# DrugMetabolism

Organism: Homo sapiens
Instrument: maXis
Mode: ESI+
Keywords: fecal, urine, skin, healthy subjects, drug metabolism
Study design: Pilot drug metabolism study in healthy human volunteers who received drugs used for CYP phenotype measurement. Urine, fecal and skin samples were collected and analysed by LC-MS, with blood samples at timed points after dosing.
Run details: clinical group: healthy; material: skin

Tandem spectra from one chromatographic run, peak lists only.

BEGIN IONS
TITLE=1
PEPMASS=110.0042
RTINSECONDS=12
82.008 74
83.013 8
86.989 85
87.988 15
96.983 20
100.019 77
101.022 11
104.999 77
106.006 5
110.004 100
END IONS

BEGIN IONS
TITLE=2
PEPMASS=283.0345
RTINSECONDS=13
85.021 26
161.025 20
165.033 16
183.046 37
192.056 100
200.042 16
203.032 17
209.052 25
241.012 22
281.075 17
END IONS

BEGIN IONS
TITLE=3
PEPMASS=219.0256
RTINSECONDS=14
90.051 3
104.105 4
161.028 5
174.066 3
177.005 8
191.036 6
200.127 5
203.037 5
217.075 4
219.025 100
END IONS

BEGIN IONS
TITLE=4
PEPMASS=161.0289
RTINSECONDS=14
82.971 5
98.057 7
102.024 4
102.049 13
104.050 5
133.030 13
149.025 7
151.044 5
158.993 4
161.027 100
END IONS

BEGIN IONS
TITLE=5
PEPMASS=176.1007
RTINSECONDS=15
112.024 2
112.073 4
113.065 9
115.083 4
116.065 6
133.095 2
158.090 4
159.074 100
160.078 5
176.100 32
END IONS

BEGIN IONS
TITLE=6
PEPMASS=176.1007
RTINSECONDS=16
113.066 9
115.081 4
116.066 4
120.022 2
130.092 3
156.034 2
158.088 4
159.074 100
160.076 3
176.101 38
END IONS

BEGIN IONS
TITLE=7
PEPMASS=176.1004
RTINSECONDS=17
113.067 12
115.083 8
116.069 3
129.095 3
155.027 3
158.082 3
159.073 100
160.077 5
164.031 5
176.100 38
END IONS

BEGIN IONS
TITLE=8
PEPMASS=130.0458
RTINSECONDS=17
83.051 1
84.038 23
85.053 2
97.019 1
98.011 2
102.048 2
111.044 1
112.083 9
127.039 1
130.046 100
END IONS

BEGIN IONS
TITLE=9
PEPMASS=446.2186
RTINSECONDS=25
86.091 18
87.091 2
132.099 100
133.103 12
149.055 6
237.090 2
297.064 3
337.118 2
338.116 2
427.195 2
END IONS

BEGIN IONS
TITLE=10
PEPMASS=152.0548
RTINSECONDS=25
89.053 6
106.006 7
125.091 6
128.986 6
132.021 8
135.031 13
141.047 9
146.982 7
147.030 9
152.053 100
END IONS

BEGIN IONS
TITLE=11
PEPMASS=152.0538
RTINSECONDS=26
89.053 4
90.058 4
97.021 10
105.031 7
133.083 4
135.031 7
137.026 7
149.021 8
152.054 100
END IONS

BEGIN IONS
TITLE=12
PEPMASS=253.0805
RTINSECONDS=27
121.032 11
136.047 9
178.054 9
196.119 12
220.061 9
235.005 11
235.071 31
237.096 13
240.056 10
253.081 100
END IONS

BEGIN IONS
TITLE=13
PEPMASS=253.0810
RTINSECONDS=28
107.046 8
110.028 8
125.091 8
137.058 8
145.036 9
235.071 31
235.102 8
239.053 8
249.041 22
253.084 100
END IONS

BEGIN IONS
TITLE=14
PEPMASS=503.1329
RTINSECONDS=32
233.059 5
322.058 6
325.102 10
337.105 5
340.082 6
341.077 12
355.074 6
387.090 7
422.085 5
503.137 100
END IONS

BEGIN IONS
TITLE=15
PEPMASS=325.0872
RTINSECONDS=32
88.111 7
97.020 8
112.082 7
123.077 7
183.059 9
184.070 7
184.089 8
260.038 7
307.144 9
325.087 100
END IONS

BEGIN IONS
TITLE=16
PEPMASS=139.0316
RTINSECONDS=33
83.051 10
91.020 9
97.034 10
109.025 9
111.020 11
111.042 13
121.034 15
130.998 8
134.013 10
139.035 100
END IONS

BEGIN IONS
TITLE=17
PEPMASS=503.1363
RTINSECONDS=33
149.059 6
265.137 4
325.087 6
330.058 5
340.081 9
341.083 31
361.125 5
389.063 5
399.071 5
503.137 100
END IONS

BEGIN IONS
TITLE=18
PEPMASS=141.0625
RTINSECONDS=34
81.030 6
97.987 7
98.022 8
109.025 5
122.035 4
124.033 4
126.021 4
141.062 100
END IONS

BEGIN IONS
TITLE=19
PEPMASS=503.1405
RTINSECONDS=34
149.059 6
283.019 7
325.092 12
339.110 10
341.085 32
342.083 18
343.080 7
400.134 7
439.090 6
503.136 100
END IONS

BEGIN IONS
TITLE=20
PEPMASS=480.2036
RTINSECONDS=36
120.077 40
166.043 9
166.083 100
167.093 13
186.036 9
217.076 7
262.960 7
337.103 39
365.125 9
375.406 6
END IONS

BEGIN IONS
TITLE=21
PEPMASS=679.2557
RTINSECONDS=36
164.982 7
175.053 6
195.060 5
337.107 47
338.107 11
339.115 8
353.981 6
365.135 100
366.140 36
626.135 6
END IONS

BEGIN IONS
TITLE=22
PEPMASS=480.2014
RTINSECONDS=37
120.074 19
149.057 14
151.038 3
166.084 100
167.088 22
180.070 5
311.176 4
337.105 32
338.107 7
456.086 4
END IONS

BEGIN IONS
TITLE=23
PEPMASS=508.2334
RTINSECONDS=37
120.079 34
163.000 10
163.072 20
166.058 13
166.086 97
261.027 11
337.102 100
338.106 15
360.071 10
422.096 9
END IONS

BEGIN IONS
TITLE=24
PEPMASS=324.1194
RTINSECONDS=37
144.074 18
166.089 18
176.065 14
178.945 14
184.027 13
192.076 100
193.075 23
194.089 13
226.146 18
322.133 41
END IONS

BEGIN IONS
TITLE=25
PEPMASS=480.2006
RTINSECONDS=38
120.076 17
149.056 4
166.084 100
167.088 10
265.086 3
283.081 5
289.142 4
337.102 15
356.945 4
358.094 4
END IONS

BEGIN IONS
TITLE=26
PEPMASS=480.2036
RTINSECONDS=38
120.077 21
121.082 4
149.052 4
166.085 100
167.086 19
297.059 3
321.028 3
325.163 3
337.104 15
338.102 3
END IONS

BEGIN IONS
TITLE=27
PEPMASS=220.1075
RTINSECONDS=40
98.981 9
105.030 11
132.097 14
173.045 17
176.115 100
177.122 18
182.033 11
185.082 11
191.034 8
220.109 32
END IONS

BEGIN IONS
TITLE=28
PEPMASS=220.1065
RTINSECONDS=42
94.059 8
95.055 7
133.030 7
167.077 9
176.116 100
177.122 15
178.016 11
188.036 8
213.977 8
220.105 9
END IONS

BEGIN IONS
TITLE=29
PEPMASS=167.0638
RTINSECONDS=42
84.954 10
103.051 5
107.043 5
120.048 6
120.077 100
121.079 26
125.981 6
147.997 4
149.060 4
167.065 18
END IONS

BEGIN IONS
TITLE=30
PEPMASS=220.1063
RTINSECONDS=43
149.102 7
157.079 6
159.062 6
163.077 6
175.081 18
176.116 100
177.124 8
177.944 6
218.073 7
220.105 10
END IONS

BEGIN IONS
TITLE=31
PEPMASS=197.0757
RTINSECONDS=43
90.061 7
98.979 9
138.038 7
139.061 7
152.068 14
152.961 6
167.068 5
179.103 6
190.898 5
197.077 100
END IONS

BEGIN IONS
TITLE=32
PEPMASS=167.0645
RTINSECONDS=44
84.955 13
102.964 6
105.030 13
120.078 32
121.082 6
125.054 6
125.980 8
158.039 7
162.005 6
167.066 100
END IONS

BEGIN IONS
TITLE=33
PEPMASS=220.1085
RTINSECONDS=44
105.028 8
106.033 9
136.918 7
140.998 7
173.128 17
176.115 100
177.125 7
200.026 7
200.040 8
209.056 10
END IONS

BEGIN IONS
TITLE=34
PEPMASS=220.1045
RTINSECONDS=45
94.060 8
95.056 12
105.029 10
132.102 9
155.064 7
176.115 100
177.116 11
185.044 7
198.032 7
198.907 7
END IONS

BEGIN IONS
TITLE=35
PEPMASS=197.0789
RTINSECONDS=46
84.955 8
99.040 7
136.073 7
137.061 9
138.040 10
172.975 8
179.068 15
187.023 8
195.031 7
197.076 100
END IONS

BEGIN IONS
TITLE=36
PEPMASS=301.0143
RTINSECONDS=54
157.078 7
161.941 7
186.089 12
205.032 7
219.031 9
221.055 100
222.056 13
223.059 11
244.068 7
301.015 18
END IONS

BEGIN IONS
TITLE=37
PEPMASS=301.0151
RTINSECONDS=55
157.078 4
185.080 4
186.088 16
204.032 4
220.046 6
221.057 100
222.061 16
223.055 20
299.143 4
301.017 20
END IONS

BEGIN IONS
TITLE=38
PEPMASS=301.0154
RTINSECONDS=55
157.080 5
185.080 8
186.088 24
187.099 4
204.034 9
221.057 100
222.060 19
223.055 16
299.087 3
301.014 15
END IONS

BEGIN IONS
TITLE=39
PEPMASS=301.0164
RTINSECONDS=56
157.079 5
186.089 25
219.041 3
221.058 100
222.060 12
223.055 27
275.043 4
299.113 4
299.147 3
301.015 13
END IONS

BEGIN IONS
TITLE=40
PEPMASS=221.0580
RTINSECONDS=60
134.008 11
149.053 8
156.068 17
169.061 7
174.998 8
176.107 23
185.079 14
186.085 8
217.088 8
221.057 100
END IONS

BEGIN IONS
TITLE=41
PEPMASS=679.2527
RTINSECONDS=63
169.083 5
213.116 6
317.097 6
337.105 45
338.109 16
365.135 100
366.132 12
366.175 5
367.003 5
395.964 4
END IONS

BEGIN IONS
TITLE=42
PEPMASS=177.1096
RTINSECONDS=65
95.083 13
97.060 16
98.062 3
100.032 4
123.081 5
124.013 7
141.089 100
144.064 4
159.072 4
159.101 12
END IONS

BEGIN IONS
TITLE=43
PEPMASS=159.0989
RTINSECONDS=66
78.991 8
97.050 13
106.987 8
123.076 16
128.945 8
141.051 17
141.087 100
146.037 10
146.960 17
157.082 8
END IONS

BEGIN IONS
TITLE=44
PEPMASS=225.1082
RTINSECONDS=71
93.029 8
106.031 8
149.017 9
152.016 8
152.062 9
159.015 13
183.027 8
189.115 8
206.077 33
225.110 100
END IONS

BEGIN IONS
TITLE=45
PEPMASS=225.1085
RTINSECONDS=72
163.038 8
169.045 8
180.076 9
184.946 7
206.032 8
206.080 40
207.124 8
208.146 9
209.137 9
225.110 100
END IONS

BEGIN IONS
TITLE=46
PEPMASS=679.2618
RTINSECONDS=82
272.056 7
291.144 6
337.106 51
338.106 10
365.135 100
366.138 29
367.138 9
369.345 6
408.899 8
445.939 8
END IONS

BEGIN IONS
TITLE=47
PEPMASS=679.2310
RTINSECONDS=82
235.039 5
243.117 5
261.052 5
337.100 45
338.114 12
365.139 100
366.130 10
474.060 6
525.903 6
662.137 4
END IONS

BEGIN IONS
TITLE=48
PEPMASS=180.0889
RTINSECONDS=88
102.021 3
119.001 3
125.093 9
143.104 10
151.068 3
159.189 4
162.080 3
168.084 3
171.085 100
180.088 85
END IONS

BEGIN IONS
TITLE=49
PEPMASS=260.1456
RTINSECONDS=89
125.089 6
143.101 23
171.085 49
180.088 100
181.052 6
199.056 14
215.046 6
217.080 14
221.071 6
231.076 7
END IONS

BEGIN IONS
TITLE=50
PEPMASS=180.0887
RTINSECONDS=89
107.083 3
125.091 9
143.105 7
148.045 2
159.968 2
161.055 2
162.078 5
168.049 3
171.082 100
180.089 66
END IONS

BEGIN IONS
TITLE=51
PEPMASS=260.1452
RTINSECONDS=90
125.088 10
132.100 8
143.106 7
162.075 7
171.084 100
173.078 9
180.089 86
199.074 8
217.073 19
243.030 7
END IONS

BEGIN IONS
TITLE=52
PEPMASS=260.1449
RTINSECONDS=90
125.091 5
143.103 12
144.057 5
162.076 5
171.084 30
180.089 100
182.089 4
199.062 5
217.082 5
244.155 3
END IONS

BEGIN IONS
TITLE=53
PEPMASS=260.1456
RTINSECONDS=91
143.103 18
144.106 7
151.068 4
162.077 5
171.084 45
172.086 4
180.089 100
217.070 10
235.091 7
243.030 6
END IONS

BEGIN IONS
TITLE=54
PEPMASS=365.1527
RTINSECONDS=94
180.090 21
183.033 28
183.099 100
204.049 25
205.080 28
239.032 22
275.069 27
276.084 25
303.087 42
317.132 21
END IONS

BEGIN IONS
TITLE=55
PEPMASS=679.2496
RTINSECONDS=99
337.105 51
338.106 10
365.138 100
366.139 27
367.160 5
378.912 5
459.173 5
487.056 5
530.625 5
676.176 8
END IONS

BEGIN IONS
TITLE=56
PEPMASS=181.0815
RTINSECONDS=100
125.094 4
141.012 4
141.955 9
143.068 6
143.103 4
159.972 8
163.019 3
167.044 3
171.080 11
181.080 100
END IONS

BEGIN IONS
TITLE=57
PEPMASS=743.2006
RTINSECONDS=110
322.164 4
334.105 4
383.095 100
384.066 4
384.101 14
385.099 6
413.149 11
423.141 4
455.059 4
537.552 4
END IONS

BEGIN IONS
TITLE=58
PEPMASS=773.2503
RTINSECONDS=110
112.045 8
251.084 10
335.128 8
409.084 8
410.133 11
413.143 100
414.144 15
415.158 7
494.019 9
515.051 7
END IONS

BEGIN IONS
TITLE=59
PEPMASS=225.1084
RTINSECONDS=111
153.052 9
157.046 6
161.054 7
176.126 7
192.070 9
203.074 12
207.057 8
207.989 8
219.050 7
225.110 100
END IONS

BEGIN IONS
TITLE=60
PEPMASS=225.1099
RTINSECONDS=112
132.074 8
132.944 10
137.095 7
153.149 10
166.088 8
203.057 28
207.103 8
216.058 8
221.031 10
225.109 100
END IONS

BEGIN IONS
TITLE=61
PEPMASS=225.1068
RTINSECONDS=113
166.076 8
180.122 10
181.049 6
187.077 6
189.084 5
195.962 5
201.995 5
203.017 6
203.054 11
225.108 100
END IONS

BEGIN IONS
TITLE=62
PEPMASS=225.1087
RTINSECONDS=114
103.049 8
109.060 6
140.113 9
163.031 7
169.963 7
183.040 8
192.061 9
204.971 8
208.101 16
225.110 100
END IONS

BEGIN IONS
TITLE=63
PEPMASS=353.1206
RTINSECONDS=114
181.098 11
183.101 17
195.064 21
230.048 12
231.054 12
233.076 21
263.928 11
338.141 11
351.218 20
353.123 100
END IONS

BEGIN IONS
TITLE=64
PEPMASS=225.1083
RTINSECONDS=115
105.029 5
130.003 5
132.962 5
182.022 5
194.053 5
198.950 5
207.101 10
209.080 11
210.031 5
225.109 100
END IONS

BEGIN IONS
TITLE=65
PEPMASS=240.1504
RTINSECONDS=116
89.055 100
133.082 77
149.053 11
155.069 27
177.114 17
180.042 11
181.049 13
193.049 10
195.120 14
221.086 12
END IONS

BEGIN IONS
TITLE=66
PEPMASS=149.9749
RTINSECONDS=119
78.006 5
101.035 6
129.017 5
133.023 5
149.974 100
END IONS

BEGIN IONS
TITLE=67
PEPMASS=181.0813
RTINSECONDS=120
102.942 6
121.060 8
137.045 5
137.098 6
149.060 7
151.022 7
159.967 12
165.093 5
177.970 7
181.084 100
END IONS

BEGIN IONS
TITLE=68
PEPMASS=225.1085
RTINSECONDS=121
85.059 5
111.075 4
154.939 3
181.067 3
193.041 4
197.016 3
206.029 3
206.150 3
209.043 3
225.110 100
END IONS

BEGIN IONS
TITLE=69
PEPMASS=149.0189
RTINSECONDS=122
84.041 26
93.062 17
105.029 77
121.020 17
130.042 28
135.049 19
149.023 100
END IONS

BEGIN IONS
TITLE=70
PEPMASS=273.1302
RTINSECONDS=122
140.065 5
147.029 6
170.039 6
183.067 6
205.037 6
213.060 6
215.087 44
223.047 5
240.148 8
273.132 100
END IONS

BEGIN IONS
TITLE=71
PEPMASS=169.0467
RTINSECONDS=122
99.027 5
107.947 8
141.051 33
147.043 11
148.027 6
150.087 6
153.053 7
153.081 7
154.024 6
169.049 100
END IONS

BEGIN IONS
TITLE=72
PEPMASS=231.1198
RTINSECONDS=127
99.073 5
105.030 9
106.034 8
139.037 5
171.113 6
195.109 7
199.049 7
202.086 5
221.055 6
231.120 100
END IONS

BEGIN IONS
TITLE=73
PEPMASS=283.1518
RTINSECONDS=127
109.021 62
139.035 62
166.128 55
205.196 48
223.093 72
255.031 52
260.077 100
263.080 59
263.103 50
266.148 57
END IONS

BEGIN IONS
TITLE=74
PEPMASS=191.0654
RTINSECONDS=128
136.031 7
144.099 100
145.104 15
146.085 8
149.948 8
159.070 11
166.946 8
172.091 10
173.080 7
191.068 32
END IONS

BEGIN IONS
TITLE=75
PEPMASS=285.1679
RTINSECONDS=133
83.044 6
151.075 6
163.070 7
181.091 10
223.093 8
248.058 6
266.144 11
267.151 9
283.153 21
285.165 100
END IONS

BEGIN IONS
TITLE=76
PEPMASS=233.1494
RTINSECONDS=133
85.036 9
118.047 34
156.111 8
172.130 9
183.065 12
185.071 18
202.047 12
211.054 100
215.134 13
220.046 9
END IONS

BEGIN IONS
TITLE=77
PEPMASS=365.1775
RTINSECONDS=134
185.079 10
191.072 4
219.018 4
219.102 5
273.057 5
277.094 4
278.090 5
347.168 33
363.158 26
365.179 100
END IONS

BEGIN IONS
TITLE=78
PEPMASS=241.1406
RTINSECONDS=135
87.044 5
127.070 5
161.020 5
165.088 6
197.022 6
210.039 7
212.070 5
223.111 5
223.143 5
241.141 100
END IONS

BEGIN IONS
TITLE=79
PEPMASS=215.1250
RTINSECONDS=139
111.076 6
139.072 12
155.104 6
155.118 6
156.086 5
198.143 19
199.095 8
203.043 6
204.091 6
215.127 100
END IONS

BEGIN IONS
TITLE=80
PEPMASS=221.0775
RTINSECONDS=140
92.075 8
152.050 11
153.053 10
161.064 9
163.075 11
174.039 15
198.095 10
199.173 9
205.077 9
221.074 100
END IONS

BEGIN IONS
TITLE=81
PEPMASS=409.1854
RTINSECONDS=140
137.057 4
197.118 5
209.079 5
239.069 4
241.151 8
278.163 10
391.192 17
407.155 4
407.192 8
409.190 100
END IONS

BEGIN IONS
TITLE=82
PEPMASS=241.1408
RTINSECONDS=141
122.028 3
126.052 20
159.107 3
165.090 4
177.090 3
207.136 4
223.096 6
223.133 4
225.146 4
241.140 100
END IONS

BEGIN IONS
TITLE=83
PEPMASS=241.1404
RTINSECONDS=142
123.074 5
126.052 13
132.099 8
179.128 6
197.118 7
207.139 12
222.090 5
223.087 4
223.107 6
241.139 100
END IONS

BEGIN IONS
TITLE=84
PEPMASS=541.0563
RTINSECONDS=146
156.009 26
181.051 8
271.032 100
272.033 15
273.030 9
281.136 4
283.151 33
479.251 24
480.250 9
539.279 5
END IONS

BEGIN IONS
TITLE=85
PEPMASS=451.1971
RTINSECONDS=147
139.037 31
181.049 31
193.080 36
233.078 41
281.142 44
283.151 31
301.110 33
329.143 44
347.153 100
421.184 70
END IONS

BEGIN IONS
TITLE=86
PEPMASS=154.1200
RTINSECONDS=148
94.070 5
95.044 5
95.081 5
109.097 5
125.056 9
126.039 5
132.042 5
135.078 6
136.113 6
154.120 100
END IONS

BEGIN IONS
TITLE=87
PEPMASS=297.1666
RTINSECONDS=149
143.025 8
206.095 10
223.096 11
230.059 8
232.739 17
235.129 10
235.170 8
279.151 8
295.144 13
297.168 100
END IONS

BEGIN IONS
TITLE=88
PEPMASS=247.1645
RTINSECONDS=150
85.033 9
115.046 5
154.121 8
155.104 5
157.082 6
172.128 8
213.112 9
215.136 6
231.116 11
247.165 100
END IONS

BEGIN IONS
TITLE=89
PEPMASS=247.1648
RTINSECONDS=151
149.093 11
157.081 10
159.079 18
163.111 13
172.128 12
189.091 14
205.085 16
211.130 13
231.113 13
247.164 100
END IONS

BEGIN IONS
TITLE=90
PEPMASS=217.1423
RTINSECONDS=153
97.097 9
105.027 13
125.092 17
131.082 12
145.062 8
184.111 9
187.073 13
193.065 9
196.091 9
217.143 100
END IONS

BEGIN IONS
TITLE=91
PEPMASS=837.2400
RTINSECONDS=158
156.007 14
181.047 2
249.084 3
249.112 11
267.121 3
267.168 2
285.020 100
286.023 15
287.017 31
576.226 2
END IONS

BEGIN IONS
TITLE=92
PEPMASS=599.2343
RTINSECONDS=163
151.035 8
181.048 100
199.058 10
257.141 6
267.155 6
285.128 31
325.091 9
337.106 34
338.109 6
343.104 37
END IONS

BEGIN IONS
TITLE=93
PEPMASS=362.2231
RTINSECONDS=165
80.048 18
89.054 53
102.064 27
124.078 33
133.082 100
142.093 11
146.090 10
155.095 50
177.111 58
360.169 13
END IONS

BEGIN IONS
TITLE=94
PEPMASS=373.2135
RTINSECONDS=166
89.054 66
133.083 51
135.110 27
144.074 100
149.131 20
166.090 67
188.099 64
191.139 40
211.169 27
221.139 23
END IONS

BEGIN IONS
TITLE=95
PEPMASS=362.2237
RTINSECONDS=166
89.054 100
124.078 22
133.083 56
155.096 38
162.043 13
177.112 25
189.023 13
193.052 18
215.090 20
327.215 18
END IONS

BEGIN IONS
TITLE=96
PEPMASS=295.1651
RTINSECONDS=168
95.079 1
121.036 2
139.047 20
139.106 1
140.045 1
177.063 3
245.066 1
249.156 1
277.154 4
295.165 100
END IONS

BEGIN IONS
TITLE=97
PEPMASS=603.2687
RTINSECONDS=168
227.058 7
245.068 13
246.074 2
263.079 12
264.085 1
415.165 100
416.168 20
417.167 4
419.158 2
433.174 5
END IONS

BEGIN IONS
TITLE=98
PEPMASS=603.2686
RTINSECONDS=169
227.058 8
245.069 16
263.080 12
291.117 8
337.103 5
415.100 4
415.164 100
416.168 25
417.162 4
434.182 4
END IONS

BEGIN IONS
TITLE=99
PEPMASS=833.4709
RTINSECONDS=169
175.110 1
181.050 3
245.150 1
429.147 1
431.166 1
829.525 1
830.518 1
831.229 4
831.525 1
833.471 100
END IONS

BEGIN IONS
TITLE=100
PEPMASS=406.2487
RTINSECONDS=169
87.038 13
89.054 69
102.064 28
124.078 22
133.083 100
146.092 17
155.098 32
177.111 44
221.138 15
272.151 15
END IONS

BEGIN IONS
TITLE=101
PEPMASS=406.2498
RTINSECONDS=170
89.055 78
124.078 21
133.085 100
155.096 48
177.110 74
221.137 18
232.152 16
272.154 16
404.187 18
404.221 21
END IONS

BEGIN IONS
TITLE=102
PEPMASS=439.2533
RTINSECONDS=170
89.054 100
133.083 99
144.073 71
166.085 46
177.111 45
188.102 47
210.115 48
221.139 34
232.130 26
437.250 61
END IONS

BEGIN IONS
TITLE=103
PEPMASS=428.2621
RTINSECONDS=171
89.055 100
102.063 25
124.077 18
133.082 90
134.085 12
146.095 13
155.097 32
177.109 65
199.126 23
221.136 13
END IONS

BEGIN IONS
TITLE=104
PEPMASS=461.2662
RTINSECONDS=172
89.053 100
133.082 90
144.074 36
166.087 83
177.111 79
178.112 21
188.103 51
210.115 38
221.137 40
461.272 23
END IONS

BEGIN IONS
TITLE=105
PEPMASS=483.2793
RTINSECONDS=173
89.054 100
133.083 100
144.074 60
166.087 57
177.112 43
188.102 81
210.117 45
221.137 25
232.129 21
481.260 24
END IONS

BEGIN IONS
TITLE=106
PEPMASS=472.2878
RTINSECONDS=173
80.049 17
89.055 100
102.063 38
124.077 33
133.082 98
155.095 17
175.096 15
177.111 69
221.136 21
469.278 28
END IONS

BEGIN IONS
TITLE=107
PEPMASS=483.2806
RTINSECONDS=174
89.055 100
133.081 74
144.075 52
166.089 52
177.109 48
188.105 65
210.117 20
221.134 25
276.154 20
481.241 45
END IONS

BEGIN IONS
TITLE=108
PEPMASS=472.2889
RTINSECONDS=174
89.054 60
102.065 22
124.078 13
133.084 100
155.098 16
164.102 16
177.111 79
199.125 33
221.135 23
469.275 48
END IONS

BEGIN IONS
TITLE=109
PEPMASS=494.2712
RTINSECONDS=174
89.054 31
102.063 13
133.083 51
151.036 12
155.098 26
177.111 35
199.124 12
221.136 13
491.257 11
494.271 100
END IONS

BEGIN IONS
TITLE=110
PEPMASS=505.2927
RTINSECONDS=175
89.054 63
133.083 100
144.075 42
166.088 80
177.109 43
188.102 70
210.115 24
221.137 22
232.129 24
505.290 22
END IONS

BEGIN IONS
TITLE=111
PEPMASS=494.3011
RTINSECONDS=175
80.049 16
89.055 67
124.077 26
133.082 100
155.098 40
177.110 55
199.125 27
221.142 20
281.136 22
283.147 28
END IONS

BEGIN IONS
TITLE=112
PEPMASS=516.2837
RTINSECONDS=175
133.098 7
135.114 7
191.142 16
193.157 9
209.153 10
211.168 29
307.152 11
513.272 12
513.780 7
516.283 100
END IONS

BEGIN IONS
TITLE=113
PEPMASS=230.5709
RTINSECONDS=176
105.028 100
145.013 15
149.056 15
150.060 19
163.027 14
178.999 43
181.036 17
197.010 51
207.053 26
215.020 40
END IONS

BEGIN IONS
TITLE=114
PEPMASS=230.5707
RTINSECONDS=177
105.029 100
149.058 21
150.059 24
160.989 21
163.026 17
179.000 19
197.011 40
207.053 20
215.022 50
225.064 16
END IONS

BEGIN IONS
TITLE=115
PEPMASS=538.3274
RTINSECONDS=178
89.055 66
124.076 22
133.084 100
155.100 26
177.110 76
181.050 17
199.123 42
221.138 27
477.247 24
535.290 19
END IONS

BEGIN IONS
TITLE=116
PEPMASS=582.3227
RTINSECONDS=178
89.055 4
133.084 6
166.088 3
177.111 4
351.216 3
571.826 3
579.317 7
579.821 8
580.345 7
582.323 100
END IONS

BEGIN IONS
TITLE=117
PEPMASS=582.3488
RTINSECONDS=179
89.055 39
124.077 23
133.081 100
155.097 36
177.109 79
199.124 38
221.137 32
243.148 15
265.164 19
579.313 22
END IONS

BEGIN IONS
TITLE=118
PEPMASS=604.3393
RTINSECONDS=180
89.056 22
133.083 32
155.095 8
177.111 23
199.122 6
243.153 7
351.177 9
601.863 7
602.366 10
604.335 100
END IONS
